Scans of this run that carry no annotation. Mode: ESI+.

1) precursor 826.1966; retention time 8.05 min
| m/z | rel. int. |
|---|---|
| 102.053 | 67 |
| 115.063 | 67 |
| 136.073 | 67 |
| 158.077 | 67 |
| 206.058 | 67 |
| 316.160 | 67 |
| 387.149 | 67 |
| 421.371 | 67 |
| 428.038 | 67 |
| 516.329 | 202 |
| 589.287 | 67 |
| 598.215 | 134 |
| 609.324 | 134 |
| 630.877 | 67 |
| 727.994 | 134 |
| 738.390 | 134 |
| 738.909 | 134 |
| 826.192 | 999 |

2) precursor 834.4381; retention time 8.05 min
| m/z | rel. int. |
|---|---|
| 174.177 | 66 |
| 184.079 | 66 |
| 187.079 | 132 |
| 196.920 | 66 |
| 203.981 | 132 |
| 217.096 | 66 |
| 219.042 | 66 |
| 227.062 | 66 |
| 233.810 | 66 |
| 316.127 | 198 |
| 374.163 | 132 |
| 387.171 | 132 |
| 505.121 | 132 |
| 683.386 | 132 |
| 825.941 | 264 |
| 826.188 | 640 |
| 826.442 | 999 |
| 826.677 | 198 |

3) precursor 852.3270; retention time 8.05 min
| m/z | rel. int. |
|---|---|
| 70.069 | 137 |
| 86.099 | 273 |
| 127.154 | 137 |
| 168.070 | 137 |
| 184.077 | 137 |
| 204.096 | 683 |
| 220.787 | 137 |
| 248.822 | 137 |
| 249.765 | 137 |
| 260.843 | 137 |
| 268.242 | 137 |
| 310.124 | 137 |
| 366.160 | 273 |
| 736.097 | 273 |
| 834.230 | 273 |
| 834.425 | 547 |
| 834.628 | 999 |
| 834.839 | 273 |

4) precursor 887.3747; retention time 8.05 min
| m/z | rel. int. |
|---|---|
| 184.089 | 88 |
| 187.164 | 88 |
| 197.979 | 88 |
| 199.119 | 88 |
| 202.133 | 88 |
| 204.090 | 353 |
| 222.102 | 999 |
| 325.133 | 177 |
| 366.146 | 177 |
| 384.165 | 442 |
| 528.215 | 177 |
| 546.234 | 353 |
| 690.288 | 353 |
| 708.282 | 606 |
| 834.640 | 177 |
| 852.337 | 353 |
| 870.328 | 442 |
| 875.943 | 177 |

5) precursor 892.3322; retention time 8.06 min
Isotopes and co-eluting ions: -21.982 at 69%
| m/z | rel. int. |
|---|---|
| 138.967 | 18 |
| 139.907 | 18 |
| 149.964 | 35 |
| 172.975 | 18 |
| 184.081 | 35 |
| 204.096 | 18 |
| 220.111 | 18 |
| 222.109 | 18 |
| 232.244 | 35 |
| 286.049 | 18 |
| 314.747 | 18 |
| 367.129 | 18 |
| 385.006 | 18 |
| 405.492 | 18 |
| 443.404 | 18 |
| 453.053 | 18 |
| 828.892 | 35 |
| 892.328 | 999 |

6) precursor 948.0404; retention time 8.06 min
| m/z | rel. int. |
|---|---|
| 133.064 | 181 |
| 184.077 | 181 |
| 204.094 | 181 |
| 227.073 | 181 |
| 283.905 | 181 |
| 301.166 | 999 |
| 302.142 | 361 |
| 316.130 | 271 |
| 387.171 | 271 |
| 520.431 | 181 |
| 892.332 | 750 |
| 915.239 | 361 |
| 915.490 | 271 |
| 943.502 | 361 |
| 943.740 | 451 |
| 944.016 | 688 |
| 945.321 | 361 |
| 945.580 | 271 |

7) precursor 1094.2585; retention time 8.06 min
| m/z | rel. int. |
|---|---|
| 943.986 | 58 |
| 948.006 | 439 |
| 948.253 | 913 |
| 948.499 | 999 |
| 948.742 | 146 |

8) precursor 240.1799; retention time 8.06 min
| m/z | rel. int. |
|---|---|
| 40.909 | 428 |
| 44.010 | 428 |
| 58.054 | 500 |
| 60.047 | 500 |
| 64.884 | 500 |
| 73.031 | 500 |
| 78.982 | 500 |
| 109.082 | 500 |
| 138.964 | 500 |
| 139.852 | 500 |
| 147.120 | 428 |
| 149.062 | 428 |
| 151.147 | 428 |
| 152.064 | 428 |
| 153.159 | 428 |
| 162.954 | 500 |
| 180.969 | 500 |
| 214.090 | 999 |

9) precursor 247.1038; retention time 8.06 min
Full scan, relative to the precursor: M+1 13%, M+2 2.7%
| m/z | rel. int. |
|---|---|
| 136.067 | 999 |
| 148.065 | 95 |

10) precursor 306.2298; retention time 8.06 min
| m/z | rel. int. |
|---|---|
| 40.054 | 88 |
| 58.067 | 177 |
| 60.085 | 88 |
| 67.029 | 88 |
| 76.040 | 177 |
| 78.937 | 88 |
| 84.048 | 265 |
| 86.100 | 265 |
| 88.022 | 88 |
| 92.021 | 177 |
| 125.002 | 177 |
| 131.045 | 177 |
| 136.065 | 442 |
| 140.023 | 177 |
| 184.081 | 999 |
| 186.083 | 353 |
| 230.069 | 177 |
| 243.052 | 265 |

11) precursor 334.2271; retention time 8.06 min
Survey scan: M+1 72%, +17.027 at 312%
| m/z | rel. int. |
|---|---|
| 43.055 | 200 |
| 46.066 | 200 |
| 55.060 | 200 |
| 58.067 | 200 |
| 63.911 | 200 |
| 71.057 | 200 |
| 86.096 | 400 |
| 91.053 | 200 |
| 114.101 | 200 |
| 119.088 | 200 |
| 126.038 | 200 |
| 130.055 | 200 |
| 132.012 | 200 |
| 147.083 | 799 |
| 173.155 | 200 |
| 256.988 | 400 |
| 274.980 | 400 |
| 306.234 | 999 |

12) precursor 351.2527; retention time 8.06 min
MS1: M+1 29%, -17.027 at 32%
| m/z | rel. int. |
|---|---|
| 76.023 | 500 |
| 123.055 | 500 |
| 128.078 | 500 |
| 130.050 | 500 |
| 136.941 | 999 |
| 148.089 | 500 |
| 150.058 | 500 |
| 165.207 | 500 |
| 171.051 | 500 |
| 181.098 | 500 |
| 186.956 | 500 |
| 231.820 | 500 |
| 240.197 | 999 |
| 246.133 | 500 |
| 265.238 | 500 |
| 284.934 | 500 |
| 297.905 | 500 |
| 306.224 | 500 |

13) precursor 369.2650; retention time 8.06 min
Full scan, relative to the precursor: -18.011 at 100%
| m/z | rel. int. |
|---|---|
| 84.084 | 344 |
| 86.099 | 115 |
| 87.094 | 115 |
| 97.027 | 229 |
| 104.109 | 459 |
| 112.055 | 229 |
| 119.898 | 115 |
| 144.110 | 229 |
| 161.118 | 115 |
| 173.044 | 115 |
| 184.085 | 459 |
| 185.080 | 344 |
| 186.079 | 999 |
| 189.846 | 115 |
| 196.968 | 115 |
| 241.156 | 229 |
| 278.210 | 229 |
| 369.270 | 710 |

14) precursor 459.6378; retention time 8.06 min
| m/z | rel. int. |
|---|---|
| 48.031 | 166 |
| 61.947 | 333 |
| 68.093 | 166 |
| 71.982 | 166 |
| 84.046 | 500 |
| 101.004 | 166 |
| 130.055 | 999 |
| 131.062 | 333 |
| 177.038 | 333 |
| 184.081 | 333 |
| 199.078 | 333 |
| 211.029 | 500 |
| 231.048 | 500 |
| 233.067 | 333 |
| 265.035 | 333 |
| 289.710 | 333 |
| 307.100 | 333 |
| 321.102 | 333 |

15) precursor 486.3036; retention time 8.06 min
| m/z | rel. int. |
|---|---|
| 58.067 | 18 |
| 80.952 | 18 |
| 84.082 | 18 |
| 85.087 | 18 |
| 99.094 | 18 |
| 115.894 | 18 |
| 120.976 | 18 |
| 128.118 | 18 |
| 136.821 | 18 |
| 206.054 | 18 |
| 226.091 | 18 |
| 230.288 | 18 |
| 240.179 | 18 |
| 274.058 | 36 |
| 351.256 | 36 |
| 353.263 | 54 |
| 441.241 | 36 |
| 486.298 | 999 |

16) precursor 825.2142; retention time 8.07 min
| m/z | rel. int. |
|---|---|
| 70.064 | 250 |
| 73.923 | 250 |
| 130.058 | 250 |
| 151.140 | 250 |
| 154.919 | 250 |
| 189.051 | 250 |
| 204.096 | 250 |
| 216.275 | 250 |
| 224.851 | 250 |
| 226.119 | 250 |
| 243.137 | 250 |
| 261.180 | 250 |
| 272.745 | 250 |
| 316.170 | 500 |
| 317.165 | 250 |
| 322.971 | 250 |
| 456.257 | 500 |
| 486.314 | 999 |

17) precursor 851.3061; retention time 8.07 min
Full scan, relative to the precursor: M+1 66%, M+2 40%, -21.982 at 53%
| m/z | rel. int. |
|---|---|
| 70.065 | 333 |
| 86.101 | 333 |
| 123.849 | 333 |
| 148.888 | 333 |
| 216.138 | 333 |
| 253.783 | 333 |
| 260.166 | 333 |
| 300.072 | 333 |
| 357.765 | 333 |
| 361.678 | 333 |
| 375.990 | 333 |
| 380.300 | 333 |
| 470.228 | 333 |
| 487.263 | 333 |
| 532.057 | 333 |
| 824.913 | 666 |
| 825.095 | 999 |
| 847.357 | 666 |

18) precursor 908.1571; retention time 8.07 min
| m/z | rel. int. |
|---|---|
| 44.073 | 250 |
| 94.973 | 250 |
| 98.018 | 250 |
| 190.877 | 250 |
| 196.085 | 250 |
| 245.147 | 250 |
| 248.888 | 250 |
| 303.904 | 250 |
| 308.214 | 250 |
| 345.033 | 250 |
| 430.354 | 250 |
| 488.942 | 250 |
| 552.507 | 250 |
| 652.663 | 500 |
| 810.418 | 500 |
| 851.309 | 500 |
| 890.059 | 500 |
| 908.158 | 999 |

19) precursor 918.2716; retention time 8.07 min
| m/z | rel. int. |
|---|---|
| 172.113 | 89 |
| 196.903 | 89 |
| 204.088 | 89 |
| 238.113 | 89 |
| 256.083 | 89 |
| 262.055 | 89 |
| 292.121 | 89 |
| 383.169 | 89 |
| 403.404 | 89 |
| 471.854 | 89 |
| 474.406 | 178 |
| 535.460 | 89 |
| 742.793 | 178 |
| 789.226 | 356 |
| 900.281 | 178 |
| 908.146 | 178 |
| 908.353 | 178 |
| 918.270 | 999 |

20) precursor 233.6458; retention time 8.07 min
| m/z | rel. int. |
|---|---|
| 45.036 | 65 |
| 56.052 | 97 |
| 78.035 | 65 |
| 80.054 | 97 |
| 83.041 | 130 |
| 84.048 | 130 |
| 88.048 | 65 |
| 98.081 | 65 |
| 101.062 | 65 |
| 106.041 | 65 |
| 111.045 | 130 |
| 116.041 | 65 |
| 123.058 | 999 |
| 127.081 | 65 |
| 155.075 | 97 |
| 173.090 | 65 |
| 217.121 | 65 |

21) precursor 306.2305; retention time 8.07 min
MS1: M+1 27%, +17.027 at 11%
| m/z | rel. int. |
|---|---|
| 58.066 | 303 |
| 70.069 | 303 |
| 74.004 | 151 |
| 76.041 | 303 |
| 80.050 | 151 |
| 84.047 | 454 |
| 85.042 | 454 |
| 86.105 | 151 |
| 87.098 | 151 |
| 102.002 | 151 |
| 112.022 | 151 |
| 122.045 | 151 |
| 123.062 | 303 |
| 128.108 | 303 |
| 130.056 | 303 |
| 184.077 | 999 |
| 186.089 | 606 |
| 306.231 | 758 |

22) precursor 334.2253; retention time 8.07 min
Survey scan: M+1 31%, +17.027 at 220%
| m/z | rel. int. |
|---|---|
| 43.018 | 128 |
| 58.067 | 128 |
| 60.077 | 128 |
| 82.889 | 128 |
| 86.098 | 128 |
| 88.021 | 128 |
| 97.033 | 128 |
| 122.071 | 128 |
| 125.164 | 128 |
| 127.099 | 128 |
| 139.077 | 128 |
| 147.083 | 638 |
| 178.086 | 128 |
| 184.081 | 255 |
| 193.086 | 128 |
| 197.137 | 128 |
| 256.984 | 255 |
| 306.234 | 999 |

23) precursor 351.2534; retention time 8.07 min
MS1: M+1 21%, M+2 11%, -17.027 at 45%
| m/z | rel. int. |
|---|---|
| 58.067 | 138 |
| 65.905 | 69 |
| 72.033 | 69 |
| 74.057 | 69 |
| 78.876 | 69 |
| 80.053 | 69 |
| 85.033 | 69 |
| 100.877 | 69 |
| 110.079 | 69 |
| 122.071 | 69 |
| 136.064 | 138 |
| 137.066 | 69 |
| 143.896 | 69 |
| 168.107 | 69 |
| 179.023 | 138 |
| 240.182 | 138 |
| 306.236 | 138 |
| 351.250 | 999 |

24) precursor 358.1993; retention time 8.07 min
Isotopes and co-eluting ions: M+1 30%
| m/z | rel. int. |
|---|---|
| 86.100 | 51 |
| 98.985 | 128 |
| 109.033 | 77 |
| 125.003 | 77 |
| 127.040 | 187 |
| 175.124 | 102 |
| 184.079 | 999 |
| 207.006 | 51 |
| 243.041 | 51 |

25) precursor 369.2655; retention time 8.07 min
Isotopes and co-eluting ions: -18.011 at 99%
| m/z | rel. int. |
|---|---|
| 84.080 | 250 |
| 86.098 | 250 |
| 97.031 | 125 |
| 104.111 | 250 |
| 106.116 | 125 |
| 112.949 | 250 |
| 116.079 | 125 |
| 125.000 | 125 |
| 126.093 | 250 |
| 144.107 | 125 |
| 175.128 | 125 |
| 184.081 | 626 |
| 185.093 | 125 |
| 186.083 | 501 |
| 197.880 | 125 |
| 201.987 | 125 |
| 258.190 | 250 |
| 369.265 | 999 |

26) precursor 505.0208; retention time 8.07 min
| m/z | rel. int. |
|---|---|
| 58.998 | 333 |
| 136.069 | 333 |
| 139.087 | 333 |
| 184.075 | 999 |
| 191.050 | 333 |
| 229.079 | 333 |
| 230.082 | 666 |
| 247.109 | 666 |
| 260.919 | 333 |
| 278.004 | 333 |
| 291.756 | 333 |
| 296.209 | 333 |
| 326.811 | 333 |
| 369.257 | 666 |
| 372.909 | 333 |
| 387.891 | 333 |
| 428.021 | 999 |
| 458.427 | 666 |

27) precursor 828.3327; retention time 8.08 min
| m/z | rel. int. |
|---|---|
| 44.051 | 250 |
| 84.049 | 250 |
| 102.060 | 250 |
| 107.135 | 250 |
| 149.002 | 250 |
| 163.059 | 250 |
| 179.984 | 250 |
| 184.085 | 250 |
| 218.079 | 250 |
| 227.126 | 250 |
| 244.107 | 250 |
| 290.098 | 250 |
| 310.001 | 250 |
| 325.129 | 999 |
| 374.180 | 500 |
| 487.173 | 500 |
| 697.356 | 500 |
| 792.123 | 500 |

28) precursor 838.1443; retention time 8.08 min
| m/z | rel. int. |
|---|---|
| 70.067 | 400 |
| 86.100 | 200 |
| 175.122 | 200 |
| 199.169 | 200 |
| 220.879 | 200 |
| 244.138 | 200 |
| 244.766 | 200 |
| 282.177 | 200 |
| 288.069 | 200 |
| 299.333 | 200 |
| 321.792 | 200 |
| 325.134 | 400 |
| 399.814 | 200 |
| 400.165 | 200 |
| 403.995 | 200 |
| 716.201 | 400 |
| 769.219 | 400 |
| 838.136 | 999 |

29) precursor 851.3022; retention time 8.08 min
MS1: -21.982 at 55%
| m/z | rel. int. |
|---|---|
| 70.067 | 78 |
| 104.053 | 78 |
| 155.073 | 39 |
| 159.970 | 39 |
| 184.085 | 39 |
| 200.114 | 39 |
| 214.203 | 39 |
| 252.210 | 39 |
| 264.246 | 39 |
| 286.813 | 39 |
| 305.020 | 39 |
| 340.400 | 78 |
| 402.823 | 39 |
| 452.724 | 39 |
| 487.204 | 39 |
| 533.426 | 39 |
| 838.136 | 78 |
| 851.305 | 999 |

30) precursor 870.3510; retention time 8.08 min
| m/z | rel. int. |
|---|---|
| 163.068 | 400 |
| 204.096 | 599 |
| 222.109 | 799 |
| 261.146 | 200 |
| 300.201 | 200 |
| 325.139 | 400 |
| 330.125 | 400 |
| 366.155 | 400 |
| 384.169 | 400 |
| 391.998 | 200 |
| 395.959 | 200 |
| 472.241 | 200 |
| 546.212 | 599 |
| 708.279 | 999 |
| 851.326 | 599 |
| 852.359 | 599 |
| 866.044 | 400 |
| 870.363 | 799 |

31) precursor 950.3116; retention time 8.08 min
| m/z | rel. int. |
|---|---|
| 68.965 | 333 |
| 222.103 | 666 |
| 315.935 | 333 |
| 366.163 | 666 |
| 384.169 | 999 |
| 449.060 | 333 |
| 473.815 | 333 |
| 546.258 | 333 |
| 553.737 | 333 |
| 605.577 | 333 |
| 613.171 | 333 |
| 625.992 | 333 |
| 628.822 | 333 |
| 635.139 | 333 |
| 743.241 | 666 |
| 870.483 | 666 |
| 932.296 | 666 |
| 950.302 | 999 |

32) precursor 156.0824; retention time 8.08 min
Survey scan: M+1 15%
| m/z | rel. int. |
|---|---|
| 56.050 | 120 |
| 68.052 | 75 |
| 81.045 | 83 |
| 82.055 | 182 |
| 83.063 | 581 |
| 93.049 | 342 |
| 95.064 | 84 |
| 110.075 | 999 |

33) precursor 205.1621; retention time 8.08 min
| m/z | rel. int. |
|---|---|
| 43.055 | 110 |
| 53.041 | 73 |
| 55.054 | 73 |
| 56.052 | 147 |
| 59.074 | 110 |
| 60.083 | 999 |
| 67.061 | 73 |
| 71.050 | 304 |
| 82.067 | 252 |
| 83.055 | 381 |
| 84.082 | 849 |
| 93.049 | 110 |
| 100.077 | 912 |
| 110.063 | 317 |
| 128.072 | 581 |
| 130.128 | 376 |
| 143.160 | 147 |
| 146.086 | 110 |

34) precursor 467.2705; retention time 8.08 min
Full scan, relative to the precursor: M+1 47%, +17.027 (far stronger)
| m/z | rel. int. |
|---|---|
| 121.974 | 167 |
| 128.078 | 167 |
| 129.108 | 84 |
| 130.127 | 84 |
| 137.876 | 84 |
| 140.949 | 84 |
| 157.108 | 84 |
| 169.044 | 84 |
| 174.062 | 84 |
| 181.066 | 84 |
| 184.077 | 541 |
| 195.083 | 84 |
| 206.062 | 84 |
| 210.168 | 84 |
| 215.938 | 84 |
| 226.075 | 84 |
| 240.872 | 84 |
| 467.267 | 999 |

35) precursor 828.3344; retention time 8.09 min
| m/z | rel. int. |
|---|---|
| 70.064 | 137 |
| 86.103 | 137 |
| 91.973 | 137 |
| 101.073 | 137 |
| 136.080 | 137 |
| 145.052 | 206 |
| 163.067 | 137 |
| 187.077 | 137 |
| 199.112 | 206 |
| 214.133 | 137 |
| 324.172 | 274 |
| 325.124 | 999 |
| 374.183 | 274 |
| 375.173 | 137 |
| 411.204 | 206 |
| 487.191 | 382 |
| 649.253 | 206 |
| 697.330 | 343 |

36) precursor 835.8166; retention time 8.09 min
| m/z | rel. int. |
|---|---|
| 70.069 | 599 |
| 72.951 | 400 |
| 84.046 | 599 |
| 86.098 | 999 |
| 184.079 | 400 |
| 187.075 | 400 |
| 188.009 | 400 |
| 198.056 | 400 |
| 212.147 | 400 |
| 257.146 | 400 |
| 292.184 | 599 |
| 374.172 | 400 |
| 437.755 | 599 |
| 545.769 | 599 |
| 688.164 | 599 |
| 802.488 | 599 |
| 802.743 | 599 |
| 803.181 | 599 |

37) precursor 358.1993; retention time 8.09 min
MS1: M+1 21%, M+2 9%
| m/z | rel. int. |
|---|---|
| 86.099 | 92 |
| 125.002 | 44 |
| 175.128 | 80 |
| 184.079 | 999 |

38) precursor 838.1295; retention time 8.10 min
| m/z | rel. int. |
|---|---|
| 70.068 | 304 |
| 72.081 | 203 |
| 86.101 | 203 |
| 116.073 | 203 |
| 120.086 | 203 |
| 148.065 | 203 |
| 184.081 | 507 |
| 187.079 | 203 |
| 194.210 | 203 |
| 241.813 | 203 |
| 300.119 | 203 |
| 360.207 | 203 |
| 389.154 | 203 |
| 461.205 | 203 |
| 512.339 | 203 |
| 545.766 | 203 |
| 617.546 | 203 |
| 838.132 | 999 |

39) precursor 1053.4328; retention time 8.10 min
| m/z | rel. int. |
|---|---|
| 184.075 | 999 |
| 233.106 | 666 |
| 260.120 | 666 |
| 362.293 | 333 |
| 371.656 | 333 |
| 373.202 | 333 |
| 512.374 | 666 |
| 590.978 | 666 |
| 633.398 | 666 |
| 697.359 | 666 |
| 746.490 | 666 |
| 837.957 | 666 |
| 968.585 | 666 |
| 1021.234 | 666 |
| 1025.865 | 666 |
| 1026.112 | 666 |
| 1045.094 | 666 |
| 1050.366 | 666 |

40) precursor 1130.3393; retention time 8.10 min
| m/z | rel. int. |
|---|---|
| 86.099 | 63 |
| 148.063 | 63 |
| 158.956 | 63 |
| 170.045 | 63 |
| 184.077 | 63 |
| 274.156 | 94 |
| 327.180 | 63 |
| 350.955 | 63 |
| 590.893 | 63 |
| 613.168 | 63 |
| 784.440 | 63 |
| 840.477 | 63 |
| 934.598 | 63 |
| 1049.915 | 63 |
| 1053.630 | 94 |
| 1128.175 | 94 |
| 1128.458 | 94 |
| 1130.343 | 999 |

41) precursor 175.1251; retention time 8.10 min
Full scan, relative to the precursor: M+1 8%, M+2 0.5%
| m/z | rel. int. |
|---|---|
| 60.059 | 73 |
| 70.068 | 999 |

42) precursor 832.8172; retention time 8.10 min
| m/z | rel. int. |
|---|---|
| 60.058 | 121 |
| 70.068 | 999 |
| 72.083 | 44 |
| 84.046 | 44 |
| 86.096 | 73 |
| 102.056 | 44 |
| 130.101 | 73 |
| 148.065 | 73 |
| 187.079 | 73 |

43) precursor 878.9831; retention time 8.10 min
| m/z | rel. int. |
|---|---|
| 70.068 | 445 |
| 84.047 | 334 |
| 86.099 | 917 |
| 101.069 | 223 |
| 102.058 | 445 |
| 114.065 | 334 |
| 130.055 | 223 |
| 148.066 | 557 |
| 170.046 | 223 |
| 171.086 | 223 |
| 187.074 | 999 |
| 200.110 | 223 |
| 215.150 | 223 |
| 226.132 | 223 |
| 258.118 | 223 |
| 300.131 | 623 |
| 330.143 | 334 |
| 413.216 | 334 |

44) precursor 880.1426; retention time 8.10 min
| m/z | rel. int. |
|---|---|
| 70.066 | 312 |
| 72.084 | 125 |
| 84.048 | 249 |
| 86.096 | 999 |
| 87.107 | 125 |
| 88.041 | 125 |
| 102.056 | 312 |
| 114.057 | 187 |
| 130.053 | 187 |
| 148.066 | 555 |
| 187.081 | 562 |
| 258.111 | 187 |
| 300.129 | 410 |
| 330.143 | 187 |
| 413.230 | 187 |
| 514.272 | 312 |
| 789.925 | 187 |
| 873.937 | 187 |

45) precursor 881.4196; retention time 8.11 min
| m/z | rel. int. |
|---|---|
| 44.050 | 599 |
| 70.066 | 599 |
| 72.081 | 400 |
| 84.046 | 599 |
| 86.098 | 599 |
| 102.056 | 599 |
| 114.056 | 799 |
| 148.068 | 400 |
| 159.080 | 400 |
| 171.077 | 400 |
| 187.079 | 999 |
| 215.144 | 400 |
| 300.138 | 999 |
| 301.142 | 799 |
| 401.220 | 599 |
| 413.219 | 599 |
| 514.291 | 799 |
| 515.283 | 599 |

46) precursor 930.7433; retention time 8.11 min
| m/z | rel. int. |
|---|---|
| 70.067 | 414 |
| 72.086 | 207 |
| 84.052 | 207 |
| 86.101 | 414 |
| 102.055 | 311 |
| 114.057 | 644 |
| 148.066 | 999 |
| 159.082 | 207 |
| 170.049 | 207 |
| 171.083 | 207 |
| 187.083 | 696 |
| 200.112 | 207 |
| 215.148 | 207 |
| 276.135 | 311 |
| 300.143 | 414 |
| 413.222 | 637 |
| 414.211 | 311 |
| 514.278 | 311 |

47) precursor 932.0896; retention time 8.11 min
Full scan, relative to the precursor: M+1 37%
| m/z | rel. int. |
|---|---|
| 70.067 | 134 |
| 84.044 | 201 |
| 86.099 | 999 |
| 101.075 | 134 |
| 102.058 | 269 |
| 114.057 | 269 |
| 130.055 | 134 |
| 148.061 | 269 |
| 187.079 | 336 |
| 215.146 | 134 |
| 258.123 | 134 |
| 276.142 | 134 |
| 300.126 | 377 |
| 301.130 | 201 |
| 401.214 | 201 |
| 413.227 | 440 |
| 514.278 | 201 |
| 759.382 | 201 |

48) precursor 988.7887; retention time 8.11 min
| m/z | rel. int. |
|---|---|
| 84.051 | 288 |
| 86.098 | 577 |
| 102.058 | 433 |
| 114.060 | 721 |
| 120.081 | 433 |
| 148.061 | 433 |
| 171.083 | 288 |
| 184.081 | 288 |
| 187.079 | 906 |
| 188.084 | 288 |
| 200.114 | 577 |
| 260.107 | 288 |
| 300.126 | 913 |
| 301.133 | 577 |
| 319.209 | 288 |
| 413.207 | 861 |
| 514.259 | 985 |
| 956.517 | 999 |

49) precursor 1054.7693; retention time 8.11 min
| m/z | rel. int. |
|---|---|
| 44.053 | 500 |
| 86.095 | 500 |
| 187.083 | 999 |
| 300.121 | 750 |
| 347.172 | 500 |
| 413.222 | 500 |
| 414.228 | 750 |
| 514.272 | 750 |
| 623.354 | 500 |
| 765.735 | 500 |
| 942.723 | 500 |
| 956.517 | 500 |
| 981.527 | 500 |
| 987.595 | 500 |
| 989.490 | 500 |
| 993.849 | 500 |
| 1013.734 | 500 |
| 1052.444 | 750 |

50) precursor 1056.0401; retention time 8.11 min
| m/z | rel. int. |
|---|---|
| 170.047 | 200 |
| 300.126 | 500 |
| 301.133 | 200 |
| 347.172 | 200 |
| 413.230 | 200 |
| 514.288 | 300 |
| 515.261 | 200 |
| 943.224 | 200 |
| 964.535 | 200 |
| 1039.559 | 200 |
| 1048.636 | 200 |
| 1052.308 | 200 |
| 1052.805 | 200 |
| 1052.928 | 200 |
| 1053.562 | 999 |
| 1053.776 | 200 |
| 1053.886 | 200 |
| 1054.442 | 200 |

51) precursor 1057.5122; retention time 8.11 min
| m/z | rel. int. |
|---|---|
| 204.092 | 200 |
| 215.144 | 200 |
| 244.096 | 200 |
| 272.145 | 200 |
| 300.138 | 400 |
| 413.210 | 400 |
| 468.112 | 400 |
| 514.288 | 400 |
| 1051.601 | 400 |
| 1053.626 | 400 |
| 1054.223 | 400 |
| 1054.337 | 800 |
| 1054.643 | 400 |
| 1054.853 | 600 |
| 1055.104 | 400 |
| 1055.223 | 400 |
| 1055.821 | 999 |
| 1055.976 | 795 |

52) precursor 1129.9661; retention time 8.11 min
| m/z | rel. int. |
|---|---|
| 413.202 | 99 |
| 514.275 | 99 |
| 865.788 | 99 |
| 1055.045 | 99 |
| 1056.109 | 99 |
| 1056.301 | 148 |
| 1057.073 | 148 |
| 1057.292 | 247 |
| 1057.420 | 198 |
| 1057.612 | 999 |
| 1057.836 | 247 |
| 1058.083 | 148 |
| 1062.494 | 99 |
| 1108.053 | 99 |
| 1108.245 | 99 |
| 1119.309 | 99 |
| 1121.050 | 99 |
| 1127.241 | 99 |

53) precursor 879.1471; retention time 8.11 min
| m/z | rel. int. |
|---|---|
| 70.069 | 263 |
| 84.046 | 395 |
| 86.098 | 999 |
| 101.078 | 263 |
| 102.056 | 526 |
| 114.059 | 908 |
| 120.084 | 395 |
| 130.055 | 263 |
| 148.065 | 263 |
| 187.079 | 263 |
| 188.082 | 263 |
| 200.108 | 263 |
| 241.100 | 263 |
| 272.135 | 263 |
| 276.133 | 395 |
| 300.138 | 395 |
| 413.222 | 395 |
| 514.291 | 395 |

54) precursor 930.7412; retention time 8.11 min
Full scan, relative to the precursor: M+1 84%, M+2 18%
| m/z | rel. int. |
|---|---|
| 70.069 | 126 |
| 86.100 | 314 |
| 102.059 | 314 |
| 114.063 | 126 |
| 120.086 | 126 |
| 129.069 | 126 |
| 148.066 | 314 |
| 149.069 | 126 |
| 171.083 | 314 |
| 187.085 | 417 |
| 200.110 | 188 |
| 215.140 | 126 |
| 228.144 | 126 |
| 300.131 | 999 |
| 347.175 | 188 |
| 413.219 | 314 |
| 514.269 | 314 |
| 912.480 | 188 |

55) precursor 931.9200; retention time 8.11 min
| m/z | rel. int. |
|---|---|
| 44.050 | 297 |
| 70.068 | 297 |
| 84.047 | 297 |
| 86.098 | 999 |
| 101.069 | 297 |
| 102.060 | 297 |
| 114.060 | 297 |
| 148.070 | 741 |
| 172.078 | 297 |
| 187.072 | 593 |
| 215.148 | 445 |
| 272.140 | 297 |
| 276.135 | 297 |
| 300.129 | 741 |
| 301.135 | 297 |
| 347.182 | 297 |
| 413.224 | 593 |
| 514.282 | 445 |

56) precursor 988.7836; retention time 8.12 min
| m/z | rel. int. |
|---|---|
| 86.099 | 435 |
| 102.058 | 326 |
| 104.056 | 217 |
| 114.066 | 217 |
| 120.087 | 217 |
| 148.063 | 326 |
| 187.081 | 435 |
| 244.116 | 217 |
| 276.124 | 217 |
| 300.131 | 999 |
| 347.162 | 217 |
| 357.170 | 217 |
| 359.133 | 217 |
| 413.219 | 543 |
| 514.278 | 543 |
| 846.433 | 326 |
| 956.530 | 543 |
| 956.873 | 326 |

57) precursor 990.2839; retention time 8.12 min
| m/z | rel. int. |
|---|---|
| 72.086 | 500 |
| 74.061 | 500 |
| 84.050 | 500 |
| 86.098 | 999 |
| 114.057 | 749 |
| 171.092 | 500 |
| 187.079 | 999 |
| 244.094 | 500 |
| 300.133 | 999 |
| 325.132 | 500 |
| 347.177 | 500 |
| 401.214 | 500 |
| 413.236 | 500 |
| 471.246 | 500 |
| 957.516 | 999 |
| 957.882 | 749 |
| 987.718 | 749 |
| 990.282 | 999 |

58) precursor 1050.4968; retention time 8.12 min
| m/z | rel. int. |
|---|---|
| 72.082 | 666 |
| 102.060 | 666 |
| 147.115 | 666 |
| 183.152 | 666 |
| 244.107 | 666 |
| 319.216 | 666 |
| 406.170 | 666 |
| 470.243 | 999 |
| 581.292 | 666 |
| 709.361 | 666 |
| 759.630 | 666 |
| 957.856 | 666 |
| 972.727 | 666 |
| 979.507 | 666 |
| 990.038 | 666 |
| 990.233 | 666 |
| 1019.874 | 666 |
| 1048.427 | 999 |

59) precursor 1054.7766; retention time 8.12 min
| m/z | rel. int. |
|---|---|
| 114.060 | 666 |
| 187.083 | 666 |
| 244.101 | 666 |
| 274.119 | 333 |
| 300.136 | 999 |
| 301.137 | 333 |
| 302.128 | 333 |
| 314.147 | 333 |
| 322.292 | 333 |
| 413.230 | 666 |
| 514.278 | 666 |
| 918.790 | 666 |
| 956.977 | 666 |
| 972.736 | 666 |
| 987.440 | 666 |
| 1017.219 | 666 |
| 1049.542 | 666 |
| 1050.489 | 666 |

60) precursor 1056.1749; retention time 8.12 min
| m/z | rel. int. |
|---|---|
| 102.056 | 754 |
| 184.081 | 502 |
| 293.064 | 251 |
| 300.136 | 502 |
| 311.165 | 251 |
| 313.841 | 251 |
| 343.662 | 251 |
| 345.122 | 251 |
| 347.175 | 251 |
| 413.219 | 502 |
| 514.285 | 502 |
| 1053.106 | 502 |
| 1053.370 | 502 |
| 1053.525 | 502 |
| 1053.785 | 754 |
| 1054.246 | 502 |
| 1054.643 | 754 |
| 1056.173 | 999 |

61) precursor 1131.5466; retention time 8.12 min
| m/z | rel. int. |
|---|---|
| 129.100 | 402 |
| 184.079 | 402 |
| 273.140 | 201 |
| 274.144 | 803 |
| 300.116 | 201 |
| 313.191 | 201 |
| 392.185 | 201 |
| 865.763 | 402 |
| 1018.115 | 402 |
| 1054.903 | 402 |
| 1055.113 | 402 |
| 1056.040 | 999 |
| 1056.159 | 803 |
| 1056.360 | 402 |
| 1103.702 | 402 |
| 1116.983 | 402 |
| 1126.769 | 402 |
| 1129.696 | 402 |

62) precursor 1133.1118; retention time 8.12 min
| m/z | rel. int. |
|---|---|
| 175.132 | 92 |
| 187.079 | 92 |
| 274.158 | 184 |
| 300.031 | 92 |
| 301.130 | 92 |
| 419.867 | 92 |
| 557.205 | 92 |
| 593.102 | 92 |
| 607.453 | 92 |
| 672.344 | 92 |
| 730.200 | 92 |
| 794.815 | 92 |
| 1129.554 | 184 |
| 1129.833 | 184 |
| 1130.249 | 184 |
| 1130.821 | 184 |
| 1131.397 | 366 |
| 1131.539 | 999 |

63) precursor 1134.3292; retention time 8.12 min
| m/z | rel. int. |
|---|---|
| 165.168 | 101 |
| 184.085 | 101 |
| 204.090 | 51 |
| 207.044 | 51 |
| 274.147 | 152 |
| 279.295 | 51 |
| 418.515 | 101 |
| 779.564 | 101 |
| 1092.098 | 101 |
| 1110.099 | 101 |
| 1110.946 | 101 |
| 1130.376 | 101 |
| 1130.920 | 101 |
| 1131.109 | 101 |
| 1131.260 | 101 |
| 1131.374 | 101 |
| 1131.605 | 152 |
| 1134.335 | 999 |

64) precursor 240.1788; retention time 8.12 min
| m/z | rel. int. |
|---|---|
| 42.013 | 428 |
| 45.036 | 999 |
| 73.030 | 500 |
| 82.040 | 428 |
| 87.976 | 428 |
| 89.061 | 500 |
| 93.023 | 428 |
| 97.993 | 428 |
| 98.972 | 428 |
| 149.056 | 428 |
| 151.097 | 428 |
| 158.040 | 500 |
| 159.059 | 428 |
| 160.082 | 428 |
| 161.979 | 428 |
| 162.971 | 428 |
| 163.872 | 428 |
| 240.177 | 500 |

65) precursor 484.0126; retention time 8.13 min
| m/z | rel. int. |
|---|---|
| 84.083 | 478 |
| 112.053 | 249 |
| 128.111 | 194 |
| 351.253 | 999 |
| 369.257 | 318 |

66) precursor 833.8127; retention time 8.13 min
| m/z | rel. int. |
|---|---|
| 72.082 | 51 |
| 86.101 | 68 |
| 148.061 | 51 |
| 187.081 | 51 |
| 351.256 | 51 |
| 484.298 | 999 |

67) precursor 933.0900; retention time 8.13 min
| m/z | rel. int. |
|---|---|
| 86.101 | 400 |
| 102.059 | 400 |
| 171.079 | 400 |
| 187.077 | 400 |
| 254.153 | 200 |
| 259.106 | 200 |
| 274.049 | 200 |
| 300.124 | 999 |
| 357.146 | 400 |
| 374.161 | 400 |
| 413.219 | 400 |
| 414.216 | 400 |
| 470.243 | 599 |
| 557.301 | 400 |
| 833.927 | 400 |
| 923.973 | 400 |
| 927.107 | 400 |
| 930.469 | 400 |

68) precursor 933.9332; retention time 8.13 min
| m/z | rel. int. |
|---|---|
| 70.067 | 749 |
| 72.081 | 749 |
| 84.083 | 500 |
| 86.099 | 749 |
| 102.055 | 999 |
| 104.056 | 749 |
| 114.059 | 999 |
| 120.083 | 749 |
| 147.117 | 500 |
| 184.072 | 500 |
| 218.164 | 500 |
| 228.142 | 500 |
| 230.090 | 500 |
| 244.107 | 749 |
| 319.216 | 749 |
| 357.183 | 999 |
| 470.234 | 749 |
| 709.380 | 749 |

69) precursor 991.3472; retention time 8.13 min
| m/z | rel. int. |
|---|---|
| 70.068 | 400 |
| 72.084 | 599 |
| 86.100 | 400 |
| 101.075 | 400 |
| 102.062 | 400 |
| 114.057 | 799 |
| 148.068 | 400 |
| 229.087 | 400 |
| 244.098 | 799 |
| 245.103 | 599 |
| 272.135 | 599 |
| 300.133 | 599 |
| 319.216 | 599 |
| 357.149 | 999 |
| 413.221 | 400 |
| 470.240 | 400 |
| 571.292 | 400 |
| 711.361 | 400 |

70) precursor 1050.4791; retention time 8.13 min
| m/z | rel. int. |
|---|---|
| 86.098 | 666 |
| 201.092 | 666 |
| 218.151 | 999 |
| 319.211 | 999 |
| 357.151 | 666 |
| 450.267 | 666 |
| 557.281 | 666 |
| 709.383 | 666 |
| 802.428 | 666 |
| 808.491 | 666 |
| 810.594 | 666 |
| 941.506 | 666 |
| 972.705 | 666 |
| 972.924 | 666 |
| 975.662 | 666 |
| 989.158 | 666 |
| 990.025 | 666 |
| 990.396 | 666 |

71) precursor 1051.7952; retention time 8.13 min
| m/z | rel. int. |
|---|---|
| 72.081 | 417 |
| 86.094 | 208 |
| 136.088 | 208 |
| 244.098 | 417 |
| 319.204 | 999 |
| 357.164 | 208 |
| 450.264 | 208 |
| 470.237 | 312 |
| 529.253 | 208 |
| 682.333 | 208 |
| 709.387 | 208 |
| 808.451 | 208 |
| 972.517 | 208 |
| 993.038 | 208 |
| 1006.356 | 208 |
| 1012.736 | 208 |
| 1019.698 | 208 |
| 1051.810 | 312 |

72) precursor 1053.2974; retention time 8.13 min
| m/z | rel. int. |
|---|---|
| 70.065 | 666 |
| 72.083 | 666 |
| 86.096 | 666 |
| 218.154 | 666 |
| 244.100 | 666 |
| 319.199 | 666 |
| 357.157 | 666 |
| 470.231 | 666 |
| 800.371 | 333 |
| 803.468 | 333 |
| 806.402 | 666 |
| 808.467 | 333 |
| 1003.179 | 666 |
| 1022.869 | 999 |
| 1050.161 | 666 |
| 1050.544 | 666 |
| 1050.721 | 666 |
| 1051.710 | 666 |

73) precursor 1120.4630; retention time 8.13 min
| m/z | rel. int. |
|---|---|
| 244.105 | 199 |
| 319.199 | 299 |
| 320.206 | 199 |
| 972.311 | 199 |
| 1012.119 | 199 |
| 1012.938 | 199 |
| 1014.177 | 199 |
| 1022.865 | 199 |
| 1052.034 | 199 |
| 1052.180 | 199 |
| 1053.164 | 199 |
| 1053.361 | 299 |
| 1060.566 | 199 |
| 1069.555 | 199 |
| 1076.212 | 199 |
| 1103.669 | 199 |
| 1111.082 | 199 |
| 1120.447 | 999 |

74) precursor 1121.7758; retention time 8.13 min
| m/z | rel. int. |
|---|---|
| 72.083 | 666 |
| 218.158 | 999 |
| 244.105 | 666 |
| 319.206 | 666 |
| 357.157 | 666 |
| 400.213 | 666 |
| 436.815 | 666 |
| 470.243 | 666 |
| 808.427 | 666 |
| 1012.938 | 666 |
| 1022.384 | 666 |
| 1022.869 | 666 |
| 1024.002 | 666 |
| 1038.349 | 666 |
| 1060.580 | 666 |
| 1103.352 | 666 |
| 1109.611 | 666 |
| 1109.784 | 666 |

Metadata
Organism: Homo sapiens
Instrument: ABI Sciex 6600 TripleTOF
Run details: genotype: wild type; material: breast cancer cells; strain: MCF-7; chromatography: Reversed phase; ACQUITY UPLC BEH Amide (100 x 2.1mm,1.7um)
Title: Untargeted metabolomic profile in control and YEATS4 knockdown MCF-7 cells
